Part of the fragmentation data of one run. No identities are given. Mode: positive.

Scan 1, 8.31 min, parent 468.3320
over 33%: 283.2623
8 to 33%: 284.2669
up to 8%: 109.0998 221.1344 95.0834 97.1011 133.0832 177.1264 465.2706 377.2227 275.1682 333.1854 83.0863 285.2642 87.0422 110.1055 123.1163

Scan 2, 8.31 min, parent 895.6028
over 33%: 895.5972
up to 8%: 283.2617 134.0888

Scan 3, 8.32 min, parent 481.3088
over 33%: 481.3061
up to 8%: 283.2629 284.2658 239.2346

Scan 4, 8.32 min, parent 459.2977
over 33%: 283.2625 459.2953
8 to 33%: 284.2651
up to 8%: 133.0828 89.0607 457.3512 177.1063 277.0963

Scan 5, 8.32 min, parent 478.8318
over 33%: 283.2636
8 to 33%: 284.2720
up to 8%: 133.0943 128.9542 177.1135 333.1792 218.1057 364.1841 238.9979 375.1845 285.2785

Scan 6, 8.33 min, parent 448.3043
over 33%: 283.2642
8 to 33%: 284.2659
up to 8%: 109.1004 333.1891 378.2138 239.2319 133.0821 95.0892 377.2093 393.1951 303.1399

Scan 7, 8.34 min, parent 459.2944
over 33%: 459.2945
up to 8%: 283.2634 457.3495 284.2643 456.2988 456.7875

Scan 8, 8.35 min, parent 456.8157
over 33%: 283.2642
8 to 33%: 284.2635 133.0854
up to 8%: 437.2372 184.8938 405.2049 280.1761 410.1702 96.0892 331.9450

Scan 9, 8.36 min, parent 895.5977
over 33%: 895.5984
up to 8%: 283.2625

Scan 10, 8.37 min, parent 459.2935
over 33%: 459.2953
8 to 33%: 283.2598 284.2629
up to 8%: 284.2907 456.7893 457.2229 222.1446

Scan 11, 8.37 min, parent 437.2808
over 33%: 283.2642 437.2800
8 to 33%: 284.2678
up to 8%: 133.0855 239.2375 85.0977 434.2728 181.1227 265.1648 230.0021 81.0699 259.2456 347.2243 95.0861

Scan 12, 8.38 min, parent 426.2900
over 33%: 283.2621
8 to 33%: 284.2643 109.1013 95.0881 177.1152
up to 8%: 377.2350 238.2277 98.9824 110.1056 178.1145

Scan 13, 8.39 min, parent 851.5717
over 33%: 851.5698
up to 8%: 283.2625

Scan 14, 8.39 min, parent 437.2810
over 33%: 437.2809
8 to 33%: 283.2644
up to 8%: 180.1118 110.1048 284.2698 434.2775 289.1705 240.1081 241.1124

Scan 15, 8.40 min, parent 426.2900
over 33%: 283.2646
8 to 33%: 284.2677 133.0896
up to 8%: 109.0982 301.1400 81.0691 117.0924 85.1006 95.0841

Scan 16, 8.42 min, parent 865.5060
over 33%: 807.5420 808.5515
8 to 33%: 865.4962
up to 8%: 809.5558

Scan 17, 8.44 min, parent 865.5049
over 33%: 807.5392 808.5465
8 to 33%: 809.5560
up to 8%: 761.5005

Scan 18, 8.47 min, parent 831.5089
over 33%: 763.5186 764.5248
8 to 33%: 765.5284 283.2612
up to 8%: 797.4604 284.2650 795.4570 720.5224 461.8235 221.1422

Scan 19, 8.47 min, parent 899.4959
over 33%: 763.5154 764.5278
8 to 33%: 765.5140 765.5644
up to 8%: 653.8387 763.7500

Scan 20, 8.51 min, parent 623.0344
over 33%: 623.0311 540.0059
8 to 33%: 477.9890 558.0186 475.9907 393.9690 413.9777 455.9869 541.0065 415.9693
up to 8%: 353.9564 331.9529 351.9637 287.9476 457.9841 478.9901 352.9438 373.9722 311.9484 290.9284

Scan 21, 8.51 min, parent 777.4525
over 33%: 719.4916 720.4950
8 to 33%: 721.4974
up to 8%: 777.4485 719.1006

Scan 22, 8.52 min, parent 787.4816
over 33%: 719.4944 720.4920
8 to 33%: 721.5039 283.2625 753.4290
up to 8%: 284.2661 751.4251 468.6848 513.2350 200.9597 477.2047

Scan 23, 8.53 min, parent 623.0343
over 33%: 623.0325 540.0059
8 to 33%: 558.0178 477.9899 475.9940 415.9714 393.9704 455.9842 283.2627 413.9788
up to 8%: 331.9556 541.0040 351.9636 353.9576 395.9666 289.9411 457.9848 333.9540

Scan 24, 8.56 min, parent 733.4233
over 33%: 675.4711 676.4767
8 to 33%: 677.4893
up to 8%: 195.0133

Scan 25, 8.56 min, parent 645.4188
over 33%: 645.4160
up to 8%: 408.1871 407.1969 155.0751 622.0309 588.4573

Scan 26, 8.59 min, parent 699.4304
over 33%: 631.4352 283.2651
8 to 33%: 632.4382 663.3867 284.2718 665.3823
up to 8%: 242.8487 634.4623 294.8591

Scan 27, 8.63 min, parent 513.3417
over 33%: 275.1094
8 to 33%: 276.1118 456.3531 455.3257
up to 8%: 189.0868 184.8789

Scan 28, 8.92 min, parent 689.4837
over 33%: 689.4787
up to 8%: 277.1702 184.8978 146.0275 629.4296 336.2076 551.5227 286.8339

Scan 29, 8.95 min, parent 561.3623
over 33%: 561.3618
8 to 33%: 311.2942
up to 8%: 312.2983 133.0866 97.1021 299.3128 559.5254 203.1286 166.0945 472.2936 187.0056 456.2922 515.7919 201.1058 95.0856 559.4094 356.3120 421.2399

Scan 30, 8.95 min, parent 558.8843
over 33%: 311.2930
8 to 33%: 312.2989
up to 8%: 376.1974 226.9571 146.0249 311.7682 221.1417 557.3477 80.9484

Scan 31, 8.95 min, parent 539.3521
over 33%: 311.2941 539.3483
8 to 33%: 536.6058 133.0859 312.2993
up to 8%: 200.9582 177.1110 481.2459 87.0414 376.2250 537.6154 151.0959 233.0269

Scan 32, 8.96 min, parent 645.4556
over 33%: 645.4551
up to 8%: 242.8529 643.4212 539.3721 375.1982

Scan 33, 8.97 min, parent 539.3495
over 33%: 539.3479
8 to 33%: 311.2956
up to 8%: 312.2982 536.6016 133.0875 313.2939 537.6205 381.2913 333.1873 210.1141 153.1322 537.7851 239.1181 267.2688 519.6842 289.1617 537.5463

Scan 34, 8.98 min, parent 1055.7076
over 33%: 1055.7056
up to 8%: 226.9560 381.3017 271.9858 341.1667 311.2854 588.1726

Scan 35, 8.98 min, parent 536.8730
over 33%: 311.2945
8 to 33%: 312.2963 267.2699
up to 8%: 109.1029 144.0753 535.3229 525.2852 235.1688 377.2125 282.2781 210.1150 364.3493 493.2002 421.2293 480.9802 415.2335 422.2459 458.2672 506.0534 176.0621 294.1164 355.8566 252.1602 254.1626 518.1010 452.9897

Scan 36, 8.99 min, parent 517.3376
over 33%: 311.2947 517.3365
8 to 33%: 312.2978 133.0866
up to 8%: 177.1124 313.3061 381.2975 131.0678 111.1117 90.0641 501.2898 333.1877 345.7688 167.9204 515.3636 140.0731 146.0274 247.1270

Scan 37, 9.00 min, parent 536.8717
over 33%: 311.2956
8 to 33%: 312.2935 535.3231 299.3029
up to 8%: 313.3033 80.0603 97.1050 188.1034 206.8920 176.9722 177.1058 162.8993 283.1594 90.0627 427.2753 377.0118 340.1713 465.7279

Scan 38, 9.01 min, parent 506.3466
over 33%: 311.2938
8 to 33%: 312.2975
up to 8%: 184.8875 267.2625 196.1228 95.0848 175.0977 221.9787 89.0650 199.0930 177.1152 301.1375 176.0680 163.1478 248.2402

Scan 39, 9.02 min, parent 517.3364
over 33%: 517.3345
up to 8%: 311.2938 312.2976

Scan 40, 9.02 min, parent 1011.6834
over 33%: 1011.6785
up to 8%: 311.2976 313.2976 1008.7852 312.2942 1007.7266 284.1523 323.1558

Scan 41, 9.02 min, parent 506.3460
over 33%: 311.2926
8 to 33%: 312.3002
up to 8%: 133.0867 144.0829 267.2691 166.0858 313.3013 365.0976 311.3489 89.0478

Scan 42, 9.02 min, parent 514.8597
over 33%: 311.2953
8 to 33%: 312.3015
up to 8%: 213.0719 146.0296 313.2954 177.1139 333.1867 185.1355 200.0976 85.0992 95.0482 200.8659 214.0809 198.8688 230.0003 166.0918

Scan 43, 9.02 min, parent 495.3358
over 33%: 311.2933
8 to 33%: 312.2957 133.0862
up to 8%: 109.1055 175.0937 207.2120 89.0589 312.2629 313.3011 479.7807 131.0754 185.1494 135.0937 239.1219

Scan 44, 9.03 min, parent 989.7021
over 33%: 311.2949
8 to 33%: 312.2987 177.1124 133.0887 131.0705
up to 8%: 487.8609 226.9492 237.1429 221.1447 356.3236 189.1216 162.1306

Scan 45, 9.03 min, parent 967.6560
over 33%: 967.6474
up to 8%: 312.2906 311.2878 181.0566

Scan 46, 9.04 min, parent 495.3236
over 33%: 495.3197 311.2924
8 to 33%: 312.2966
up to 8%: 133.0833 89.0587 95.0854 162.0497 83.0819 252.9178 313.2977 184.8911 158.9575 283.2692 178.0994

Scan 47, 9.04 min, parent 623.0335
over 33%: 623.0302 540.0067
8 to 33%: 477.9884 558.0165 393.9698 475.9974 415.9674 455.9850 413.9782 541.0115
up to 8%: 331.9564 353.9553 289.9407 291.9395 391.9779 373.9633 478.9852 125.9889 351.9605 416.9545

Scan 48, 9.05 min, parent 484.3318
over 33%: 311.2934
8 to 33%: 312.2985
up to 8%: 109.1020 85.1010 313.2925 378.2162 481.2621 439.3326 363.0519 198.8471

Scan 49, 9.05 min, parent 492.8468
over 33%: 311.2942
8 to 33%: 312.3010
up to 8%: 133.0858 177.1177 302.8152 89.0586 109.1026 82.9427 178.1260

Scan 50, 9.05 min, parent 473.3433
over 33%: 311.2911
8 to 33%: 312.2990 133.0855
up to 8%: 146.0275 313.2961 200.9531 107.0946 191.1822 363.1880 132.0158 95.0866 134.0938 164.9247 177.1207

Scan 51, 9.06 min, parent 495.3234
over 33%: 495.3222
up to 8%: 311.2941 312.2990

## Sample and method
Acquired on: maXis
Treatment: Cholic acid
Time: 0 h
Setting: bioreactor
Dataset: Bile Acid Bioreactor Samples
